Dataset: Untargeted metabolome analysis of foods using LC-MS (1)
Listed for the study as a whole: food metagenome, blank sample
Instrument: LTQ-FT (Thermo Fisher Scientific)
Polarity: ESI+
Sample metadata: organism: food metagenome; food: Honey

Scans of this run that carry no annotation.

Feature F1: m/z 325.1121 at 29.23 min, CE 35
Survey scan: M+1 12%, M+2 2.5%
126.878 4
144.861 7
162.919 16
252.932 7
258.958 10
268.142 10
269.237 12
270.994 25
288.235 14
289.016 100
307.043 21

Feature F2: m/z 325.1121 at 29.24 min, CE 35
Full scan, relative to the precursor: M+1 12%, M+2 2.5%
145.971 6
183.237 5
211.071 10
212.901 4
253.227 4
253.984 8
259.808 13
269.262 28
270.222 14
272.223 24
283.143 5
289.837 100
298.233 7
308.128 30

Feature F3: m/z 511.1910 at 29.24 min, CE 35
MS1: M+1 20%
258.119 10
331.085 18
349.164 31
391.096 8
420.295 5
427.107 5
445.251 11
475.273 34
493.289 100

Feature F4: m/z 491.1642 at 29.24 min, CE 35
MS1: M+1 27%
329.126 22
371.214 11
437.218 5
455.213 65
473.154 100

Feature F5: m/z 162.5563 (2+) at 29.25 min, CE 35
96.919 4
106.903 10
114.864 9
116.883 68
126.897 9
134.981 10
144.951 100

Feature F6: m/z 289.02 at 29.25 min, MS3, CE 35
110.966 10
126.995 37
144.656 13
145.285 11
164.799 12
169.096 9
183.092 12
188.950 6
193.178 11
211.006 6
219.944 5
223.069 17
225.088 30
228.749 13
241.132 5
244.842 11
253.142 100
258.998 13
271.076 78

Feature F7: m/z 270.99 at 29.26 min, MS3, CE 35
97.024 15
144.959 9
152.797 34
184.965 10
193.313 68
210.994 5
216.840 8
241.179 100
252.895 69

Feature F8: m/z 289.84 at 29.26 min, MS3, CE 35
210.787 30
254.015 100
272.070 47

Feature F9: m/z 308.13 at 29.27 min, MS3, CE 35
160.242 7
162.083 11
172.144 4
199.260 7
219.410 5
228.605 7
230.038 7
232.252 5
247.891 6
259.957 9
262.100 16
263.234 9
270.314 10
272.147 15
278.244 8
279.756 10
290.112 100
291.292 5

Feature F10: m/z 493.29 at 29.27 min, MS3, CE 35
258.087 6
292.293 8
331.224 50
348.880 6
373.327 4
402.302 4
403.269 6
427.454 6
429.207 5
439.245 7
445.376 7
447.413 5
457.272 10
475.288 100

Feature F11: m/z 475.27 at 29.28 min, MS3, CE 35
241.123 6
298.213 5
313.251 10
384.545 7
385.194 11
402.113 32
421.268 5
439.452 30
457.247 100

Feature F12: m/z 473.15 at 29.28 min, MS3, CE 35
329.128 15
347.182 9
437.137 4
455.189 100

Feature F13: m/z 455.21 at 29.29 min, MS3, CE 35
312.178 13
313.488 4
325.369 8
328.156 5
330.117 50
407.192 100
409.215 6
437.242 41

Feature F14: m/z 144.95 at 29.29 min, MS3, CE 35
58.916 5
69.099 14
70.875 10
84.758 40
96.887 12
98.875 10
100.891 11
103.172 10
116.970 12
127.045 100

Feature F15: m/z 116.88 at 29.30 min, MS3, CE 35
68.808 47
72.821 6
99.000 100

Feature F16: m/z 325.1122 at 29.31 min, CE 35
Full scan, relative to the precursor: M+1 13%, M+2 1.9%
144.841 6
162.807 12
247.103 4
252.875 7
258.835 14
268.153 36
269.196 10
271.046 23
288.787 100
307.046 15

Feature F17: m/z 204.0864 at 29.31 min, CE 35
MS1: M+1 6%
95.952 13
113.912 56
125.972 24
137.939 21
143.918 9
150.026 7
155.994 22
167.912 100
185.990 36

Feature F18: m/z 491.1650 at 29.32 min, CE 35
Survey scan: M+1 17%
329.125 20
371.172 15
437.349 4
455.181 66
473.206 100

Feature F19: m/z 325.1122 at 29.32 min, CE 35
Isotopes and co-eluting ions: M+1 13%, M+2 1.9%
145.942 6
162.913 5
163.901 8
210.997 20
213.238 17
217.925 4
253.959 13
260.018 12
268.114 25
269.211 93
270.262 16
272.052 27
280.076 7
289.283 14
289.895 100
298.142 18
308.104 43

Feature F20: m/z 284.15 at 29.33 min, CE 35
266.231 100

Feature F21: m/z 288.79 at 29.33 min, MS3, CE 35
129.775 68
156.994 62
164.806 15
198.943 13
241.390 18
253.055 22
271.254 100

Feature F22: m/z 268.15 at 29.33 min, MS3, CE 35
212.135 100
252.230 10

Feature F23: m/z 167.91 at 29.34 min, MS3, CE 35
109.919 100
126.051 58
126.983 10
137.922 11
140.168 4
149.958 53

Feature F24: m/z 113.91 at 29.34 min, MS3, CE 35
95.934 100

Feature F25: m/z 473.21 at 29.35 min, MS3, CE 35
329.168 16
347.181 12
407.280 5
419.241 5
437.062 10
455.291 100

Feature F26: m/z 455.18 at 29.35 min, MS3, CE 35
311.992 15
313.314 5
325.148 6
327.182 14
329.179 8
330.141 34
407.213 100
419.247 8
437.201 86

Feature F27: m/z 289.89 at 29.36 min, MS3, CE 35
152.015 40
226.202 100
242.077 86
272.041 55

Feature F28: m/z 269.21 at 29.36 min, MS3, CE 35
167.225 67
212.123 13
213.064 100

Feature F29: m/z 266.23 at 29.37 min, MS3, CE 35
104.974 20
121.905 5
134.071 32
146.109 6
164.115 12
176.091 9
188.157 8
200.128 4
206.128 5
230.065 5
248.189 100

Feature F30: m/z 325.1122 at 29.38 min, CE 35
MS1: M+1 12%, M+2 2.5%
144.892 5
162.819 12
252.985 7
258.709 16
268.214 7
269.163 9
270.992 24
288.859 100
307.174 13
